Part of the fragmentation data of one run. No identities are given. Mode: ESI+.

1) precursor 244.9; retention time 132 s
short: 69.9; 156.1; 178.9; 191.8; 240.9
medium: 47.8; 104.1; 107.2; 134.9; 141.0; 146.9; 174.9; 177.0; 178.1; 180.0; 185.0; 198.0; 205.6; 216.9; 226.0; 239.9
tall: 230.9

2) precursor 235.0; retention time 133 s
medium: 95.6; 109.1; 131.0; 132.9; 135.0; 143.9; 157.0; 157.0; 159.0; 161.9; 180.9; 185.9; 185.9; 186.9; 197.4; 208.9; 218.9
tall: 153.0; 198.9; 200.9; 216.9; 235.0

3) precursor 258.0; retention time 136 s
medium: 109.1; 164.9; 177.9; 204.4; 213.0; 231.9; 243.4; 254.0
tall: 140.9; 164.0; 182.5; 200.9; 201.4; 213.0; 214.9; 217.3; 219.9; 220.4; 221.0; 234.9; 237.0; 237.0

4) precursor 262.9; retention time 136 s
medium: 88.2; 97.7; 109.1; 159.1; 183.0; 211.0; 216.9; 217.0; 219.0; 227.9; 235.0; 237.4; 245.9; 262.9
tall: 131.0; 144.0; 167.0; 211.9; 222.9; 231.1; 238.9; 244.9

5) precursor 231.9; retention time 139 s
short: 208.7
medium: 109.0
tall: 99.0; 102.0; 140.0; 157.0; 161.0; 164.2; 167.0; 168.9; 169.0; 170.6; 178.9; 180.9; 181.1; 181.7; 193.0; 202.9; 212.9; 216.4; 216.9

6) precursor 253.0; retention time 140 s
short: 46.9; 52.2; 200.9; 212.9; 217.9; 226.9; 229.6; 237.9; 253.0
medium: 69.6; 175.0; 185.9; 199.4; 200.9; 203.9; 231.9; 236.0; 236.9; 253.0
tall: 198.9; 216.9; 234.9

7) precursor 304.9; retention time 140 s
medium: 64.3; 134.9; 185.0; 207.0; 208.4; 220.5; 225.4; 227.9; 237.9; 239.1; 240.9; 244.9; 250.9; 261.9; 267.1; 270.9; 271.9; 286.9; 305.2
tall: 245.9; 263.9; 264.9

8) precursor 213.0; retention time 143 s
medium: 67.4; 89.0; 105.0; 116.0; 125.0; 127.9; 129.0; 139.0; 141.0; 144.0; 152.9; 157.0; 157.0; 164.5; 164.9; 173.0; 183.9; 200.9
tall: 98.0; 107.0; 134.0; 143.0

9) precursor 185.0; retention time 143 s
medium: 89.0; 98.0; 107.0; 121.0; 121.0; 122.9; 135.0; 136.0; 139.0; 139.0; 143.0; 143.5; 144.0; 146.9; 153.0; 157.0; 159.0; 164.5
tall: 116.0; 125.0; 134.0; 175.0

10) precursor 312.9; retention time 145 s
medium: 78.2; 128.1; 170.9; 193.0; 216.2; 222.9; 228.9; 236.1; 237.1; 240.2; 245.9; 277.9; 282.9; 286.9; 299.9; 312.9
tall: 204.9; 258.9; 276.9; 292.9; 294.9; 296.9

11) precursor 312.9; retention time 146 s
short: 62.8; 161.0; 237.9; 253.4; 278.9; 294.9
medium: 187.0; 188.0; 197.9; 200.9; 206.9; 251.9; 260.9; 267.3; 270.4; 271.4; 276.9; 290.9; 293.1; 299.9; 312.9
tall: 294.9

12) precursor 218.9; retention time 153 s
short: 141.6
medium: 91.0; 157.5; 162.9; 164.0; 173.0; 177.0; 180.9; 195.0
tall: 116.9; 147.9; 152.9; 170.1; 182.0; 200.0

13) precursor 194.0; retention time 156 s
short: 143.0; 177.7
medium: 69.2; 101.0; 116.9; 144.4; 153.0; 153.0; 159.0; 169.0; 174.0; 175.0; 176.9; 189.3
tall: 89.3; 134.9; 141.0

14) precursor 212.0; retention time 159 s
medium: 72.6; 105.0; 107.0; 116.0; 116.9; 117.0; 121.0; 125.0; 135.0; 139.0; 141.0; 141.0; 146.0; 151.0; 159.0; 164.5; 175.0; 177.0; 182.0; 185.0; 200.0
tall: 134.0

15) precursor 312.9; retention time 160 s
medium: 105.1; 118.0; 128.0; 147.1; 174.9; 181.0; 217.1; 222.9; 230.9; 260.9; 277.9; 288.9; 290.9; 291.0; 300.4; 312.9
tall: 193.9; 240.9; 243.8; 258.9; 294.9; 295.9

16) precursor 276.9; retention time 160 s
medium: 57.1; 59.4; 107.1; 116.2; 116.9; 122.8; 135.0; 137.8; 140.9; 153.0; 162.9; 189.0; 192.9; 194.9; 198.9; 199.0; 203.9; 216.9; 218.9; 248.9
tall: 134.9; 235.0

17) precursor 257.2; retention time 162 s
medium: 88.6; 95.1; 97.8; 100.0; 164.9; 169.0; 175.0; 193.9; 198.9; 200.9; 212.9; 216.9; 219.0; 225.5; 230.9; 235.9; 236.9; 252.9; 254.0
tall: 220.9; 234.9; 255.0

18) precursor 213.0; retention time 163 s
medium: 51.2; 71.9; 89.0; 93.2; 107.0; 117.0; 117.1; 125.0; 134.9; 135.0; 140.0; 143.0; 144.0; 153.0; 155.0; 157.0; 166.0; 171.0; 173.0; 199.5
tall: 107.0; 134.0

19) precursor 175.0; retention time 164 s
medium: 58.2; 98.5; 108.0; 122.9; 124.1; 134.0; 134.9; 135.0; 138.9; 139.9; 141.0; 143.0; 143.5; 156.5; 159.0; 164.0; 171.0; 173.0
tall: 120.9; 125.0; 157.0; 175.0

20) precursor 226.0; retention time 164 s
medium: 60.2; 66.1; 72.0; 79.3; 116.9; 120.1; 123.0; 131.0; 134.9; 139.0; 150.0; 158.9; 161.2; 162.0; 185.0; 193.0; 197.9; 200.9
tall: 121.0; 157.0; 167.0; 175.0

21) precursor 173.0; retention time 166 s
medium: 68.5; 105.4; 107.0; 115.0; 116.5; 116.9; 118.9; 125.0; 134.5; 136.0; 137.5; 139.0; 139.9; 143.0; 146.0; 153.0; 164.0; 164.4; 173.0
tall: 116.0; 134.9; 157.0

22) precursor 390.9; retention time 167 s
medium: 214.9; 255.3; 299.1; 299.9; 303.4; 307.0; 328.9; 331.2; 331.8; 332.2; 334.9; 347.2; 354.9; 356.9; 362.9; 363.9; 368.9; 370.9
tall: 149.0; 243.1; 244.7; 372.9

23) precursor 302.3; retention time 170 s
short: 107.3; 206.9; 224.9
medium: 150.1; 158.9; 165.0; 166.0; 180.0; 218.9; 221.9; 226.9; 265.9; 281.3; 281.9; 291.9; 302.3
tall: 194.9; 227.9; 235.9; 251.9; 263.9

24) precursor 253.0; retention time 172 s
medium: 80.8; 92.7; 112.4; 115.0; 126.9; 158.9; 166.0; 173.0; 177.0; 199.9; 201.9; 215.0; 221.9; 230.9; 236.9; 239.9
tall: 198.9; 216.9; 218.9; 235.0; 236.0; 253.0

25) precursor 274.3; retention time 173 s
medium: 99.3; 119.1; 150.1; 153.0; 163.0; 165.0; 179.0; 180.9; 187.3; 187.9; 195.0; 195.0; 196.9; 198.9; 216.9; 221.9; 230.9; 232.9; 245.9; 247.9; 269.9
tall: 235.0

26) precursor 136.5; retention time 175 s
medium: 50.6; 98.0; 107.0; 134.0
tall: 114.5; 116.9; 134.9

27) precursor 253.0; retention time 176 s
short: 147.0; 160.9; 163.1; 176.9; 183.9; 192.1; 199.0; 204.1; 213.9; 229.9
medium: 97.4; 155.9; 167.7; 169.9; 175.0; 184.9; 198.9; 216.9; 230.9; 235.9; 252.9
tall: 234.9

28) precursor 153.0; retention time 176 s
medium: 135.0; 138.9
tall: 116.9; 125.0; 134.9; 152.9

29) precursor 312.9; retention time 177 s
medium: 116.9; 121.1; 210.9; 234.9; 244.9; 252.2; 253.4; 254.1; 256.0; 263.9; 267.2; 272.4; 272.9; 294.6; 295.9; 296.9; 298.4; 300.4; 312.9
tall: 258.9; 278.9; 294.9

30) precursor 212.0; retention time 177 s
medium: 89.5; 98.0; 107.0; 120.8; 143.0; 145.9; 155.0; 173.0; 175.0
tall: 75.6; 89.0; 116.0; 116.4; 125.0; 126.0; 134.0; 136.9; 142.8; 142.9; 164.0; 171.0; 177.0

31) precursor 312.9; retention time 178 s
medium: 155.0; 165.0; 174.9; 175.2; 180.5; 194.9; 201.9; 204.9; 206.9; 212.9; 254.9; 267.4; 270.9; 270.9; 291.9; 296.9; 304.9; 312.9
tall: 258.9; 276.9; 294.9; 295.9

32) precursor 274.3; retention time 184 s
medium: 127.1; 130.9; 134.9; 136.9; 142.0; 150.8; 163.0; 164.9; 177.1; 179.9; 184.8; 187.9; 200.9; 204.4; 215.1; 216.0; 218.8; 253.0; 260.9
tall: 198.9; 235.0; 274.3

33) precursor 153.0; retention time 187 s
short: 54.2; 73.6
medium: 102.5; 102.9; 111.0; 129.6; 150.9; 152.9
tall: 116.9; 134.9

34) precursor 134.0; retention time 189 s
medium: 116.0
tall: 79.8; 89.0; 107.0; 116.9; 120.9; 121.1; 125.0; 126.0; 130.9

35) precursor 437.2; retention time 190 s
medium: 181.0; 202.1; 237.5; 241.4; 262.9; 265.1; 298.0; 314.9; 323.8; 324.9; 325.0; 328.9; 329.1; 339.9; 342.8; 362.9; 369.4; 378.9; 379.9; 389.3; 397.2
tall: 437.2

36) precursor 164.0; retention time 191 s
short: 135.8
medium: 89.0; 98.0; 102.0; 107.0; 116.0; 116.9; 119.0; 126.0; 130.0; 134.0; 134.9; 138.9; 140.0; 143.5; 144.0; 145.5; 152.9; 161.0
tall: 125.0; 143.0

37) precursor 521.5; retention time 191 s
medium: 151.0; 240.8; 354.1; 374.4; 386.5; 388.9; 410.9; 419.9; 424.5; 428.8; 441.3; 442.5; 443.0; 451.5; 457.1; 460.8; 464.8; 467.8; 471.0; 480.5
tall: 498.5; 507.5

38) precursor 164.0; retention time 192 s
short: 135.1
medium: 50.9; 51.4; 82.8; 88.4; 101.0; 108.0; 116.0; 117.0; 120.9; 122.7; 125.9; 134.5; 145.9; 156.0
tall: 86.9; 98.0; 125.0; 134.0; 143.0

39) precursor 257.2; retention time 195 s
medium: 95.2; 111.1; 122.1; 130.1; 131.0; 163.0; 191.9; 194.9; 198.0; 198.9; 213.9; 219.9; 233.0; 237.1; 237.9; 248.9; 252.9; 254.9
tall: 146.0; 218.9; 234.9; 236.9

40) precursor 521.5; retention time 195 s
medium: 122.1; 292.0; 332.9; 340.4; 377.5; 386.5; 387.6; 388.9; 400.3; 443.0; 446.3; 489.5
tall: 167.2; 350.4; 395.5; 405.4; 449.2; 451.5; 472.8; 498.5; 502.9; 507.5

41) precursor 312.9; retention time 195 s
medium: 114.1; 118.1; 133.1; 145.0; 173.1; 174.9; 214.9; 219.9; 228.9; 232.0; 243.1; 246.9; 252.0; 258.9; 259.9; 260.9; 270.9; 276.9; 277.9; 278.9; 283.9
tall: 294.9

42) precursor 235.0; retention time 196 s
medium: 69.8; 71.0; 98.0; 105.0; 125.1; 160.0; 163.9; 167.0; 175.8; 180.9; 185.0; 185.4; 209.0; 210.5; 218.9; 221.9; 232.9; 233.0
tall: 156.9; 166.9; 216.9; 235.0

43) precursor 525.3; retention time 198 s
short: 200.2; 333.5; 444.8; 478.8; 486.2
medium: 181.9; 258.9; 261.1; 276.0; 345.9; 363.6; 392.8; 432.9; 452.0; 458.1; 462.1; 486.9; 492.8; 495.2; 525.3; 525.6
tall: 525.3

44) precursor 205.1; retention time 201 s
medium: 63.9; 84.0; 99.0; 120.1; 121.0; 122.9; 123.0; 125.0; 136.9; 149.0; 151.0; 165.9; 171.0; 178.9; 183.0; 196.9; 203.5
tall: 139.0; 147.0; 157.0; 175.0; 187.0

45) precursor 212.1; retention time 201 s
medium: 89.0; 98.0; 107.0; 114.9; 116.0; 130.9; 134.9; 135.0; 136.9; 143.0; 144.0; 145.0; 159.0; 194.9
tall: 123.0; 125.0; 126.0; 127.9; 134.0; 171.0; 173.0; 183.9

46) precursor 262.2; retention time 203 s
medium: 134.5; 144.0; 152.9; 155.0; 157.2; 165.9; 182.9; 183.0; 194.9; 201.0; 214.2; 240.4; 244.9
tall: 80.2; 139.0; 149.0; 152.9; 200.9; 218.9; 235.0; 236.9; 252.9

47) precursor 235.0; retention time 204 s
medium: 103.3; 121.0; 122.9; 123.1; 134.9; 136.0; 137.3; 141.0; 157.9; 158.9; 160.1; 184.9; 192.9; 198.9; 200.9; 204.0; 208.9; 217.3; 218.9; 219.1
tall: 216.9; 234.9

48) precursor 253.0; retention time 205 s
short: 98.0; 139.0; 145.4; 153.0; 181.8; 182.5; 188.1; 198.9; 208.9
medium: 128.9; 142.0; 159.9; 160.0; 173.0; 200.9; 216.9; 217.9; 221.9; 237.0; 253.0
tall: 198.9; 234.9

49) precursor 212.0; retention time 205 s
medium: 65.8; 89.0; 98.0; 103.1; 107.0; 116.9; 125.0; 125.5; 134.9; 136.9; 139.0; 141.0; 145.0; 146.0; 150.9; 152.9; 165.0; 172.9; 173.0; 175.9
tall: 134.0; 143.0

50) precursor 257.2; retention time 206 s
medium: 65.3; 88.5; 109.1; 125.9; 134.9; 134.9; 137.1; 156.7; 195.9; 198.9; 199.9; 200.9; 201.9; 216.9; 218.9; 237.9; 240.9; 243.9; 253.0
tall: 234.9; 236.9; 252.9

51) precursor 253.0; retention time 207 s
short: 81.1; 182.9; 212.9
medium: 71.1; 118.0; 152.9; 165.9; 176.3; 193.1; 195.8; 212.5; 215.9; 216.9; 221.9; 228.0; 230.9; 235.9; 237.0; 237.0; 253.0
tall: 198.9; 234.9

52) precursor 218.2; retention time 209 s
medium: 76.7; 100.5; 102.0; 102.1; 103.3; 103.8; 110.9; 112.0; 139.0; 154.1; 157.0; 159.0; 160.9; 175.0; 176.9; 182.0; 189.0; 200.0; 212.9
tall: 107.1; 150.0; 218.2

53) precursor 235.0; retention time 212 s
short: 119.9; 122.1; 123.0; 149.0; 168.9; 175.0; 183.9; 186.9; 195.0; 206.9; 218.9
medium: 125.0; 135.9; 150.9; 153.0; 189.9; 198.9; 200.9; 201.4; 203.0; 208.9
tall: 234.9

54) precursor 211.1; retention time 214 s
medium: 55.0; 56.5; 98.0; 98.5; 109.1; 121.0; 133.1; 135.1; 184.0; 185.0
tall: 109.1; 116.0; 116.5; 125.0; 134.0; 136.0; 153.1; 159.0; 164.0; 169.0; 174.0; 178.6

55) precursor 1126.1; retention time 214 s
medium: 49.3; 70.7; 79.8; 122.0; 175.9; 189.2; 205.2; 207.1; 223.1; 271.0; 830.7; 872.9; 907.1; 944.0; 946.0; 950.9; 974.2; 976.2; 1026.6; 1037.0
tall: 205.1; 206.1

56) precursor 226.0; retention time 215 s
medium: 83.6; 97.5; 105.0; 121.0; 125.0; 141.0; 147.0; 151.0; 157.0; 166.7; 167.0; 173.0; 173.9; 175.0; 176.0; 179.1; 185.0; 186.0; 191.9; 192.9; 204.4
tall: 139.0

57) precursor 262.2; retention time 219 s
medium: 64.9; 80.0; 103.1; 137.0; 160.9; 167.4; 172.8; 191.1; 194.0; 201.0; 201.2; 216.9; 217.9; 244.9
tall: 102.1; 127.0; 152.9; 200.2; 220.9; 235.0; 238.0; 256.9

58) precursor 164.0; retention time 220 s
medium: 98.0; 110.2; 117.5; 135.0; 143.5; 153.0
tall: 50.0; 116.0; 119.1; 125.0; 133.1; 134.0; 134.9; 157.0

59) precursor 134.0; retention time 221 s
medium: 101.7; 116.0; 116.9; 119.1; 120.1; 125.0
tall: 100.0; 134.0

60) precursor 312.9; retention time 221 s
medium: 134.5; 138.1; 153.0; 158.7; 158.9; 172.0; 173.7; 185.0; 225.9; 237.0; 251.9; 258.9; 260.9; 273.9; 276.9; 278.4; 286.9; 291.4; 294.9; 296.9; 312.9
tall: 276.9

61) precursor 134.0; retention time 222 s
medium: 87.9; 110.0; 116.9; 121.1
tall: 134.0

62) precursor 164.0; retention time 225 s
short: 142.6; 162.1
medium: 78.1; 87.9; 98.0; 105.0; 107.0; 107.1; 116.0; 117.1; 140.0; 141.9; 143.0
tall: 94.3; 107.5; 125.0; 127.0; 134.0; 134.5; 134.9; 143.5; 148.0

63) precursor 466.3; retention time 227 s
medium: 133.1; 170.1; 213.0; 227.1; 251.2; 269.2; 272.9; 283.4; 300.9; 326.1; 340.4; 342.4; 350.9; 383.0; 386.6; 394.4; 432.9
tall: 213.2; 241.2; 330.4; 370.9; 412.3

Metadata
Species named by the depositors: Bryozoan and Tunicates
Mass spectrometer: maXis
Study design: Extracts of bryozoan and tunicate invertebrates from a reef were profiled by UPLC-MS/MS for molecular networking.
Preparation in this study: Invertebrate extracts analysed by UPLC-MS/MS on a maXis instrument.
Method: UPLC-MS/MS, maXis
Material: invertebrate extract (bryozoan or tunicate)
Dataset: Moorea Reef Invertebrate Interactions UPLC MS/MS
Keywords: SILAC, Yeast
